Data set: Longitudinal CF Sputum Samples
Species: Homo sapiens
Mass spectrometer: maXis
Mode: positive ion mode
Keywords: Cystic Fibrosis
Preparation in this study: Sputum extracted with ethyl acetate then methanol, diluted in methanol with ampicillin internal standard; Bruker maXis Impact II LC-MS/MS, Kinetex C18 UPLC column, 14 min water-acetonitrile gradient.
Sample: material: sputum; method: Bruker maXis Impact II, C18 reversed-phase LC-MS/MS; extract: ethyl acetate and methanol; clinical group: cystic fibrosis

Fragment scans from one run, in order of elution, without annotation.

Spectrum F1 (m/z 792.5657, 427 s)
111.1189 (2),
184.0740 (37),
185.0787 (4),
265.2532 (2),
267.2777 (2),
339.2868 (6),
342.3033 (2),
352.2823 (5),
603.5306 (4),
604.5381 (4),
605.5472 (100),
606.5497 (44),
607.5551 (9),
608.5585 (3)

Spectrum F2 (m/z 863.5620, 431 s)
184.0760 (35),
265.2483 (8),
267.2679 (12),
268.2759 (11),
339.2859 (9),
535.7365 (8),
580.0534 (9),
581.2602 (9),
601.5070 (19),
601.6594 (9),
603.5328 (100),
604.5364 (41),
605.5455 (75),
797.3155 (11)

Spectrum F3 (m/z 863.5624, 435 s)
95.0831 (8),
121.1061 (8),
164.0079 (9),
184.0768 (31),
264.2751 (9),
339.2936 (15),
341.3113 (9),
565.3019 (8),
601.5114 (12),
603.5290 (100),
604.5327 (34),
605.5443 (28),
606.5547 (20),
860.5297 (8)

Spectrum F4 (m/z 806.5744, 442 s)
135.1182 (4),
184.0736 (100),
185.0749 (8),
337.2731 (6),
361.2754 (6),
504.3377 (5),
603.5360 (6),
605.5464 (7),
606.5513 (6),
607.5622 (4),
619.5793 (4),
625.5118 (12),
749.5209 (4),
806.5745 (6)

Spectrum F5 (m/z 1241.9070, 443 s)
104.1083 (9),
184.0743 (61),
207.0285 (9),
464.3194 (8),
524.3679 (16),
546.3520 (13),
562.5180 (9),
757.5505 (9),
760.5841 (100),
761.5872 (68),
762.6218 (7),
782.5681 (29),
808.6271 (14),
957.0536 (8)

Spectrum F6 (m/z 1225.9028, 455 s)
168.0623 (4),
184.0751 (19),
204.0839 (6),
366.1374 (58),
367.1499 (5),
466.3237 (3),
520.5018 (4),
528.1833 (3),
605.5376 (4),
758.5961 (3),
760.5825 (100),
761.5856 (47),
762.5854 (14),
1045.5590 (3)

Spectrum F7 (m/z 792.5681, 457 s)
184.0744 (76),
185.0772 (7),
247.2415 (4),
265.2515 (4),
267.2687 (3),
339.2854 (3),
341.3028 (4),
603.5317 (4),
604.5352 (4),
605.5488 (100),
606.5511 (46),
607.5571 (12),
733.5106 (3),
788.6039 (4)

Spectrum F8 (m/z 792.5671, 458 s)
184.0736 (54),
185.0758 (7),
267.2665 (4),
339.2881 (4),
340.2899 (4),
341.3052 (4),
352.2848 (6),
354.3015 (3),
604.5356 (4),
605.5469 (100),
606.5516 (53),
607.5563 (10),
733.5104 (4),
735.5237 (3)

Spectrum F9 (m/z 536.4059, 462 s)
86.1037 (3),
98.9865 (3),
101.0617 (3),
104.1098 (81),
125.0011 (23),
143.0125 (4),
184.0728 (100),
186.0823 (6),
240.0979 (3),
253.0985 (3),
293.0875 (4),
431.3827 (3),
477.2411 (3),
536.4010 (52)

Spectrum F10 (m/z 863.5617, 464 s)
137.1357 (11),
184.0723 (36),
189.1675 (11),
215.1804 (12),
264.2682 (11),
265.2513 (12),
473.3558 (11),
520.5046 (15),
565.7963 (10),
601.5235 (25),
603.5287 (100),
604.5300 (43),
605.5516 (76),
606.5571 (32)

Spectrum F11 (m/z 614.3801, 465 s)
126.0550 (15),
138.0569 (92),
144.0668 (9),
168.0671 (43),
186.0781 (25),
187.0814 (9),
204.0866 (55),
264.2671 (100),
265.2730 (21),
282.2781 (10),
366.1360 (24),
502.4937 (18),
520.5103 (60),
521.5054 (22)

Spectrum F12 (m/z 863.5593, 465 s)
165.1628 (14),
184.0714 (42),
185.0775 (17),
283.0204 (14),
438.7708 (11),
601.5200 (31),
602.5140 (13),
603.5334 (100),
604.5370 (59),
605.5490 (66),
606.5565 (16),
723.6964 (11),
808.5867 (14),
859.7454 (12)

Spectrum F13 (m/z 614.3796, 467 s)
138.0558 (84),
139.0581 (18),
168.0649 (49),
186.0745 (28),
204.0827 (42),
264.2681 (100),
265.2680 (33),
282.2788 (14),
366.1374 (39),
490.5033 (9),
502.4962 (15),
503.4999 (12),
520.5063 (92),
521.5048 (24)

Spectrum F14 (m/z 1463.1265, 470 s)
184.0730 (33),
720.4581 (7),
734.5671 (27),
735.5827 (16),
740.5586 (6),
743.5758 (6),
744.6100 (11),
760.5828 (100),
761.5900 (76),
762.5858 (9),
763.5842 (12),
782.5519 (8),
1194.3191 (7),
1463.1206 (6)

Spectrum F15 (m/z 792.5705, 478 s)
184.0738 (97),
185.0759 (6),
267.2649 (6),
339.2880 (3),
341.3043 (4),
352.2826 (4),
603.5322 (4),
604.5356 (4),
605.5482 (100),
606.5512 (50),
607.5548 (12),
733.5145 (4),
788.5987 (4),
792.5806 (4)

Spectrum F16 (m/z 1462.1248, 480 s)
184.0739 (11),
185.0804 (6),
717.4920 (6),
734.5628 (15),
740.5291 (5),
757.5542 (6),
759.5985 (5),
760.5815 (100),
760.7241 (6),
761.5844 (67),
762.5916 (15),
763.5215 (6),
783.5618 (7),
818.6411 (5)

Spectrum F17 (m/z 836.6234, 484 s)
184.0755 (100),
185.0772 (13),
205.1879 (4),
361.2698 (14),
474.3606 (8),
575.4973 (7),
576.5032 (5),
577.5171 (15),
578.5142 (11),
649.5023 (6),
653.5366 (8),
655.5502 (7),
775.5148 (4),
789.1855 (5)

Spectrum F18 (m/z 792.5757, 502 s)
184.0737 (100),
185.0754 (9),
265.2501 (3),
339.2862 (4),
352.2816 (3),
605.5473 (56),
606.5492 (27),
607.5542 (7),
733.5118 (4),
735.5251 (7),
736.5258 (3),
788.6094 (4),
789.6199 (4),
792.5818 (4)

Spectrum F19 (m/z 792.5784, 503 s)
146.9817 (4),
184.0739 (100),
185.0768 (10),
186.0786 (3),
339.2905 (5),
352.2836 (3),
605.5475 (57),
606.5506 (32),
607.5563 (6),
733.5175 (3),
735.5306 (8),
736.5337 (3),
788.6114 (4),
792.5817 (8)

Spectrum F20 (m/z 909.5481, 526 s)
184.0738 (100),
185.0780 (6),
283.0143 (7),
444.2310 (5),
509.5159 (5),
584.5762 (5),
627.5276 (6),
628.5557 (7),
630.5363 (13),
649.5211 (12),
707.5075 (5),
906.7338 (6),
907.7443 (8),
909.5418 (18)

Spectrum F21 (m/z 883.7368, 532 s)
164.9919 (4),
184.0751 (100),
185.0756 (8),
185.1264 (5),
232.0668 (4),
249.2529 (4),
341.3011 (18),
623.5201 (4),
627.5261 (21),
628.5364 (7),
804.6703 (4),
879.7150 (4),
880.7220 (10),
881.7241 (4)

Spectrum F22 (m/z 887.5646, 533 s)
151.1821 (11),
184.0727 (100),
186.0764 (8),
189.1645 (9),
192.1834 (8),
203.1779 (16),
287.2300 (10),
341.3022 (65),
342.3087 (8),
343.2587 (9),
604.5254 (8),
627.5325 (70),
628.5296 (64),
629.5508 (32)

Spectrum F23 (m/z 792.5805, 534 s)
184.0742 (100),
185.0772 (10),
186.0786 (3),
605.5486 (21),
606.5516 (11),
607.5562 (2),
733.5090 (4),
735.5316 (6),
736.5312 (2),
788.6134 (3),
789.6183 (4),
790.6169 (2),
792.5878 (3)

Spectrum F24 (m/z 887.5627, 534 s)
175.1522 (6),
184.0740 (86),
185.0818 (12),
339.2841 (8),
341.3069 (26),
342.3002 (10),
343.2634 (8),
591.8342 (7),
627.5340 (100),
628.5286 (28),
629.5425 (7),
630.5519 (14),
883.7307 (7),
884.7426 (7)

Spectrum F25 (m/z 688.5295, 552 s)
95.0889 (5),
184.0732 (100),
237.2207 (7),
238.2239 (6),
255.1599 (9),
280.2731 (6),
339.2746 (4),
364.2587 (5),
378.2838 (4),
454.2928 (4),
544.4926 (4),
549.4894 (21),
550.4911 (11)

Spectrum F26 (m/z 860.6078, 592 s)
184.0732 (100),
185.0756 (8),
250.2501 (9),
262.2531 (54),
263.2556 (12),
280.2611 (7),
500.4734 (5),
501.4833 (5),
518.4877 (71),
519.4942 (19),
520.5036 (5),
842.6000 (15),
856.7206 (7),
857.7123 (5)

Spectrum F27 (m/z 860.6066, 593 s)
184.0726 (100),
185.0734 (5),
186.0746 (4),
262.2520 (28),
280.2650 (5),
389.2968 (5),
500.4861 (5),
518.4884 (35),
519.4949 (11),
601.5087 (4),
842.5986 (9),
843.5930 (5),
856.7092 (4),
857.7122 (5)

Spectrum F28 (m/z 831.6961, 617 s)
125.0016 (2),
146.9818 (4),
184.0734 (100),
185.0765 (11),
186.0821 (6),
361.2708 (14),
389.3040 (2),
564.4326 (3),
651.5275 (4),
771.4939 (5),
775.5332 (3),
827.6650 (4),
828.6790 (5),
829.6931 (7)

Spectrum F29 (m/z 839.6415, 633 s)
184.0737 (100),
185.0789 (12),
631.5776 (5),
652.5377 (9),
657.5411 (5),
768.5792 (10),
776.5581 (8),
779.5481 (8),
781.4983 (7),
783.5092 (8),
835.6013 (11),
835.6716 (6),
836.6075 (11),
837.6155 (6)

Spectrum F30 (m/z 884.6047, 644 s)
98.9850 (5),
131.0892 (5),
184.0716 (28),
185.0722 (3),
451.3322 (3),
545.2654 (3),
816.6262 (3),
882.7242 (5),
884.6063 (100)

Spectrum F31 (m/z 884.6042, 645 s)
184.0732 (26),
185.0775 (6),
413.1978 (3),
881.7130 (5),
884.6026 (100)

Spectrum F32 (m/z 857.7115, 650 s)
184.0744 (100),
185.0775 (12),
186.0827 (3),
256.2665 (3),
264.2678 (22),
282.2761 (4),
502.5002 (4),
520.5044 (31),
678.8353 (2),
844.6098 (9),
853.6835 (4),
854.7122 (7),
855.6979 (7),
857.7043 (2)

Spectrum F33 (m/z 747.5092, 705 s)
164.0092 (13),
184.0736 (100),
185.1363 (8),
269.2308 (11),
361.2706 (52),
387.2887 (19),
390.2793 (25),
584.5097 (10),
603.5336 (21),
605.5383 (21),
606.5540 (8),
609.5200 (10),
703.4556 (30),
747.5067 (16)

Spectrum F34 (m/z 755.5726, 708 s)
146.9895 (6),
184.0735 (100),
288.2515 (6),
337.2713 (6),
339.2836 (7),
361.2721 (19),
362.2751 (10),
363.2874 (15),
388.3064 (5),
391.2780 (5),
392.2886 (8),
573.4794 (6),
611.5265 (10),
613.5500 (12)

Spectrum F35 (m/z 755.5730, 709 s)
117.0743 (4),
121.1047 (3),
184.0741 (100),
185.0844 (3),
201.1569 (3),
361.2734 (20),
362.2809 (7),
363.2791 (10),
387.2820 (3),
391.2820 (3),
392.2818 (3),
611.5347 (4),
613.5528 (7),
614.5649 (3)

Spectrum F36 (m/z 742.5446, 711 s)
86.0990 (4),
97.1044 (2),
164.0103 (5),
184.0741 (100),
185.0757 (2),
267.2644 (3),
601.5182 (17),
602.5239 (5),
603.5297 (14),
604.5351 (7),
605.4877 (5),
605.5591 (4),
683.4955 (4),
703.4688 (10)

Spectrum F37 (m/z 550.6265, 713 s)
123.0854 (6),
131.0688 (7),
181.0851 (8),
193.0611 (7),
205.0852 (6),
217.1181 (6),
233.1140 (6),
268.3015 (12),
279.1184 (7),
282.2836 (10),
291.0952 (7),
298.3540 (8),
422.1879 (6),
550.6221 (100)

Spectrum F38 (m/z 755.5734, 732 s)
125.0008 (3),
146.9839 (4),
147.1232 (3),
184.0740 (100),
185.0767 (3),
361.2723 (14),
362.2762 (11),
363.2824 (7),
365.3015 (3),
390.3023 (2),
392.2888 (3),
611.5280 (2),
613.5597 (3),
752.5522 (2)

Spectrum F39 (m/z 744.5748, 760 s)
120.9686 (3),
164.0090 (11),
184.0736 (100),
185.0759 (4),
601.5194 (3),
603.5298 (7),
604.5345 (3),
605.4874 (3),
605.5412 (4),
606.5484 (2),
683.4949 (6),
703.4688 (17),
704.4661 (4),
742.5734 (3)

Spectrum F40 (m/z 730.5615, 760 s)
184.0733 (100),
185.0773 (6),
263.2370 (4),
307.2961 (6),
337.2742 (35),
338.2745 (6),
339.2876 (35),
340.2896 (12),
363.2802 (9),
390.2816 (7),
393.2827 (4),
587.5324 (4),
589.5550 (5),
669.4697 (4)

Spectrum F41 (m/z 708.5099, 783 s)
184.0731 (13),
439.2024 (7),
495.2642 (58),
496.2694 (21),
551.3259 (100),
552.3310 (41),
553.3311 (7),
607.3904 (99),
608.3904 (41),
609.3934 (12),
663.4526 (84),
664.4556 (37),
665.4569 (10),
708.5170 (4)

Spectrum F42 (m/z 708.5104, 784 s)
184.0751 (18),
439.1975 (8),
495.2625 (56),
496.2689 (22),
497.2802 (3),
551.3268 (95),
552.3310 (34),
553.3406 (6),
607.3892 (100),
608.3930 (34),
609.3966 (8),
663.4534 (81),
664.4534 (43),
665.4647 (6)

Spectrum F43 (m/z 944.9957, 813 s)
284.9226 (19),
359.1622 (29),
361.1838 (22),
477.4775 (23),
493.7535 (26),
606.5605 (41),
660.4214 (21),
677.7366 (20),
716.0934 (23),
766.9784 (30),
784.4872 (30),
865.9926 (29),
876.7432 (26),
944.9922 (100)

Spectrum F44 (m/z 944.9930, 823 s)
416.9310 (43),
433.4365 (39),
546.1738 (43),
624.7822 (42),
693.1874 (42),
697.8936 (39),
735.7798 (33),
770.8476 (39),
776.7564 (44),
793.1041 (38),
818.0003 (41),
826.7209 (51),
919.4929 (39),
944.9894 (100)

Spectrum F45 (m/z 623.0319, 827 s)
165.0240 (24),
287.9771 (26),
338.7765 (24),
338.9393 (24),
404.9517 (24),
428.8478 (23),
433.3690 (35),
461.7734 (24),
477.9816 (32),
527.1359 (24),
540.0084 (100),
541.0067 (25),
605.2224 (26),
623.0249 (75)

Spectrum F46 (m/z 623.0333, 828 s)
149.9464 (18),
184.9617 (21),
193.0164 (22),
226.9691 (17),
245.9423 (18),
299.9867 (18),
376.8589 (22),
438.8283 (23),
444.9510 (17),
540.0049 (56),
540.8021 (22),
560.8303 (20),
561.7430 (24),
623.0294 (100)
